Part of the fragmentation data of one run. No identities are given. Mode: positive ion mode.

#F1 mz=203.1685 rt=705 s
5 to 25%: m/z 79.0529,91.0548,93.0692,95.0868,121.1001
over 25%: m/z 81.0692,105.0701,119.0858,133.1010,147.1164

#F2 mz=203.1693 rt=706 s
5 to 25%: m/z 79.0538,81.0672,93.0695,107.0880
over 25%: m/z 91.0560,95.0860,105.0706,119.0854,133.1011,147.1169

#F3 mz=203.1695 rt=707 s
5 to 25%: m/z 67.0546,91.0551,93.0699,107.0854
over 25%: m/z 81.0703,95.0860,105.0703,119.0848,133.1008,147.1167

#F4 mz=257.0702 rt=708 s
5 to 25%: m/z 77.0381,95.0866,103.0568,107.0843,147.1142,154.0165,203.1837,255.0662
over 25%: m/z 131.0492,153.0186

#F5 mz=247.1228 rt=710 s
5 to 25%: m/z 79.0534,91.0553,95.0124,107.0877,117.0719,136.0823
over 25%: m/z 83.0492,119.0854,135.0803,163.0748

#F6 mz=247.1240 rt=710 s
5 to 25%: m/z 79.0529,105.0691,117.0693,145.0638
over 25%: m/z 83.0498,91.0566,107.0837,119.0845,135.0804,163.0755

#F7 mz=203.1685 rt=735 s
5 to 25%: m/z 67.0544,81.0720,109.1011,131.0853,133.1022,145.1000
over 25%: m/z 91.0544,105.0695,119.0847,147.1169

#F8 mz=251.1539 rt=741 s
over 25%: m/z 81.0695,91.0550,93.0704,95.0856,105.0695,107.0847,119.0855,121.1017,131.0854,145.1024

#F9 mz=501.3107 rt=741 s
5 to 25%: m/z 173.1325,175.1102,188.1517,205.1541,216.1471,234.1595,251.1654
over 25%: m/z 187.1461,215.1435,233.1534

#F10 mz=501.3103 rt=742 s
5 to 25%: m/z 173.1334,175.1087,188.1543,197.1295,216.1442,234.1568
over 25%: m/z 187.1481,215.1430,233.1547,251.1629

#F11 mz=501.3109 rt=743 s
5 to 25%: m/z 173.1334,175.1105,197.1326,205.1590,216.1462,234.1543
over 25%: m/z 187.1473,215.1438,233.1536,251.1633

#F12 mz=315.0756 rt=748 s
5 to 25%: m/z 137.0693,299.0422,301.0635
over 25%: m/z 300.0601

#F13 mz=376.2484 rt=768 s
5 to 25%: m/z 143.1092,163.0324,205.0772,275.2335,294.1987
over 25%: m/z 209.1305,292.2024,293.1901,302.1869

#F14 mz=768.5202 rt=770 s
up to 5%: m/z 395.2736
5 to 25%: m/z 318.2719,377.2558,394.2924,395.3583
over 25%: m/z 376.2562,393.2834

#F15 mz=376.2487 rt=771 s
5 to 25%: m/z 218.1272,219.1094,275.1755,294.1879,358.2498
over 25%: m/z 209.1289,292.2021,293.1868,302.1852,303.1855

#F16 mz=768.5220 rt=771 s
up to 5%: m/z 378.2642
over 25%: m/z 376.2594,377.2644,393.2852,394.2829

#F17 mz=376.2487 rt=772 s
5 to 25%: m/z 208.1489,218.1273,275.1765,294.1925,303.1892,358.2444
over 25%: m/z 209.1300,292.2015,293.1869,302.1862

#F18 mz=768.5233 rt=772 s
5 to 25%: m/z 377.2623,394.2841,395.2875
over 25%: m/z 376.2583,393.2859

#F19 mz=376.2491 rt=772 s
5 to 25%: m/z 126.0553,210.1279,275.1741,294.1882,303.1890,358.2463
over 25%: m/z 209.1296,292.2029,293.1882,302.1836

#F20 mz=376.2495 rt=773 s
5 to 25%: m/z 210.1242,218.1285,275.1757,294.1882,303.1861,358.2464
over 25%: m/z 209.1271,292.2022,293.1891,302.1869

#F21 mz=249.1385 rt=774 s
5 to 25%: m/z 79.0533,81.0699,96.0145,119.0846,121.0997,129.0694,148.0862
over 25%: m/z 83.0488,95.0131,147.0803

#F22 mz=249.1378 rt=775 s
up to 5%: m/z 79.0546
5 to 25%: m/z 96.0168,119.0849,121.1005,129.0693
over 25%: m/z 83.0487,95.0129,147.0797

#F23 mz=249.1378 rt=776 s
up to 5%: m/z 81.0695,129.0691
5 to 25%: m/z 96.0168,119.0853,121.1017
over 25%: m/z 83.0491,95.0128,147.0804

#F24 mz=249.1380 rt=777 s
up to 5%: m/z 129.0698
5 to 25%: m/z 96.0159,119.0854,121.1014,147.0805
over 25%: m/z 83.0490,95.0130

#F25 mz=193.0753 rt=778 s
5 to 25%: m/z 77.0370,81.0324,117.0703,132.0597
over 25%: m/z 79.0536,91.0543,95.0135,119.0856,129.0706,147.0787

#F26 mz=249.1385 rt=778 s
up to 5%: m/z 96.0161,129.0693
5 to 25%: m/z 119.0854,121.1010,147.0803
over 25%: m/z 83.0489,95.0129

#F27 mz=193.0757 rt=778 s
5 to 25%: m/z 81.0699
over 25%: m/z 77.0386,79.0551,81.0331,91.0553,95.0129,117.0690,119.0855,129.0696,147.0798

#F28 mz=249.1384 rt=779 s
up to 5%: m/z 96.0160,129.0697
5 to 25%: m/z 119.0854,121.1012,147.0802
over 25%: m/z 83.0490,95.0130

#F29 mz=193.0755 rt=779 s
5 to 25%: m/z 81.0333,97.0646,107.0499
over 25%: m/z 79.0535,81.0696,91.0546,95.0126,119.0859,129.0709,147.0791

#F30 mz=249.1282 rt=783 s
up to 5%: m/z 96.0159,129.0692
5 to 25%: m/z 119.0858,121.1007,147.0802
over 25%: m/z 83.0488,95.0128

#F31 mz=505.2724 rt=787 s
5 to 25%: m/z 81.0723,341.2090,405.2417,423.2527
over 25%: m/z 83.0505,125.0605,135.1161,163.1130,181.1204,441.2704

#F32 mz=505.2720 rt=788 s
5 to 25%: m/z 405.2577,423.2577,442.2655
over 25%: m/z 83.0477,125.0592,135.1166,163.1121,181.1243,341.2046,441.2717

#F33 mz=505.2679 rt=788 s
5 to 25%: m/z 182.1265,341.2113,423.2577,442.2899
over 25%: m/z 83.0476,125.0595,135.1166,163.1105,181.1270,441.2633

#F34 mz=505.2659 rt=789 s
5 to 25%: m/z 164.1193,341.2083,423.2583,442.2609
over 25%: m/z 83.0488,125.0591,135.1181,163.1089,181.1228,441.2588

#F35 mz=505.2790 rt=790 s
5 to 25%: m/z 81.0697,341.2068,423.2507,442.2559
over 25%: m/z 83.0498,125.0595,135.1177,163.1114,181.1212,441.2593

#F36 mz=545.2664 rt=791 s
5 to 25%: m/z 81.0729,83.0489,121.1021,126.0610,139.0771,163.1136,182.1266
over 25%: m/z 125.0595,135.1158,181.1233

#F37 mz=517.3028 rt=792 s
5 to 25%: m/z 125.0614,133.1035,159.1119,163.0742,163.1113,231.1329,247.1264,272.1305
over 25%: m/z 83.0507,271.1305

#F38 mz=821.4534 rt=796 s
5 to 25%: m/z 113.0953,309.1640,333.2055,357.2029,376.2177,411.2492
over 25%: m/z 297.1755,315.1934,375.2157,393.2275

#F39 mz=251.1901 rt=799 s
5 to 25%: m/z 79.0530,96.0157,105.0695,119.0864,121.1021,129.0692,147.0806,148.0855
over 25%: m/z 83.0495,95.0133

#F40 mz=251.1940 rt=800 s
5 to 25%: m/z 81.0694,96.0157,105.0690,119.0866,121.0993,129.0687,147.0799,148.0842
over 25%: m/z 83.0488,95.0127

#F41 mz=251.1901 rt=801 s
up to 5%: m/z 81.0703,93.0706,148.0836
5 to 25%: m/z 91.0540,96.0174,119.0863,121.1028,147.0807
over 25%: m/z 83.0496,95.0128

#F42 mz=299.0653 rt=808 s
up to 5%: m/z 210.0676
5 to 25%: m/z 239.0651,267.0607,285.0700
over 25%: m/z 238.0624,266.0573,284.0678

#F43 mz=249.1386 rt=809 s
up to 5%: m/z 93.0694
5 to 25%: m/z 81.0687,96.0162,119.0840,121.1013,129.0697,147.0793
over 25%: m/z 83.0492,95.0124

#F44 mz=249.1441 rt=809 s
up to 5%: m/z 79.0548,93.0703
5 to 25%: m/z 96.0170,119.0823,121.1008,129.0683,147.0802
over 25%: m/z 83.0484,95.0128

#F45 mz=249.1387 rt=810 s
up to 5%: m/z 91.0543,96.0158,129.0717
5 to 25%: m/z 93.0679,119.0847,121.1033,147.0791
over 25%: m/z 83.0485,95.0131

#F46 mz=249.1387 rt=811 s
up to 5%: m/z 79.0533,93.0692
5 to 25%: m/z 91.0544,96.0141,119.0855,121.1000,129.0707,147.0805
over 25%: m/z 83.0490,95.0128

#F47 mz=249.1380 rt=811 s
up to 5%: m/z 105.0676
5 to 25%: m/z 81.0700,96.0161,119.0847,121.1015,129.0687,147.0797
over 25%: m/z 83.0495,95.0132

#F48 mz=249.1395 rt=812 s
up to 5%: m/z 91.0537
5 to 25%: m/z 96.0166,119.0873,121.0992,129.0706,147.0805
over 25%: m/z 83.0491,95.0131

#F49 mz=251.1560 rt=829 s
up to 5%: m/z 121.1041,129.0689,148.0840
5 to 25%: m/z 83.0491,96.0174,119.0858,147.0829
over 25%: m/z 95.0133

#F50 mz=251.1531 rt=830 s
up to 5%: m/z 96.0172
5 to 25%: m/z 83.0488,147.0805
over 25%: m/z 95.0130

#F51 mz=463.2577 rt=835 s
5 to 25%: m/z 81.0700,109.1020,125.0612,135.1146,189.0539,225.1380,293.1509,409.2317,410.2304
over 25%: m/z 83.0492

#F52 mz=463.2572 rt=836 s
5 to 25%: m/z 109.1005,135.1187,163.1100,181.1219,291.1600,311.1644,327.1949,409.2367
over 25%: m/z 83.0494,125.0615

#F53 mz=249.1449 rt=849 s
up to 5%: m/z 81.0706,151.0745
5 to 25%: m/z 119.0842,121.1004,147.0795
over 25%: m/z 83.0494,95.0131

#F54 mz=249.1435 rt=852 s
up to 5%: m/z 84.0521,93.0704
5 to 25%: m/z 79.0543,81.0684,96.0159,119.0851,121.1013,147.0815
over 25%: m/z 83.0489,95.0128

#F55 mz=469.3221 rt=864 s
5 to 25%: m/z 95.0848,109.1016,161.0958,180.1093,193.1232,217.1571
over 25%: m/z 133.1021,179.1068,189.1638,235.1689

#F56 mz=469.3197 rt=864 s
5 to 25%: m/z 95.0855,109.0998,147.1173,180.1091,236.1699
over 25%: m/z 133.1005,179.1064,189.1625,217.1599,235.1694

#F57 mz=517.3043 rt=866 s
5 to 25%: m/z 81.0692,104.1072,184.0710,247.1355,283.1683
over 25%: m/z 83.0496,125.0608,135.1176,163.1128,181.1243

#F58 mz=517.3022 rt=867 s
5 to 25%: m/z 81.0741,184.0713,247.1301,299.1645,327.1564
over 25%: m/z 83.0499,125.0602,135.1163,163.1105,181.1222

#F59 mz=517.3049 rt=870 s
5 to 25%: m/z 81.0724,126.0631,189.1637,247.1337,417.2739
over 25%: m/z 83.0480,125.0602,135.1148,163.1102,181.1219

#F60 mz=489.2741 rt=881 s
5 to 25%: m/z 79.0539,139.0737,164.1178,435.2655
over 25%: m/z 83.0487,125.0598,135.1164,163.1118,181.1225,453.2614

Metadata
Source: Eremophila tietkensii
MS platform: micrOTOF-Q II
Study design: Leaf extracts of 291 species and subspecies of the plant tribe Myoporeae, mainly Eremophila, were profiled by untargeted LC-MS/MS to build a molecular network of chemical diversity. Samples are grouped by phylogenetic clade, leaf traits, pollination, distribution and traditional use. Pooled QC samples are included.
This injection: setting: eremean; phylogenetic clade: h11; material: leaf extract
Study: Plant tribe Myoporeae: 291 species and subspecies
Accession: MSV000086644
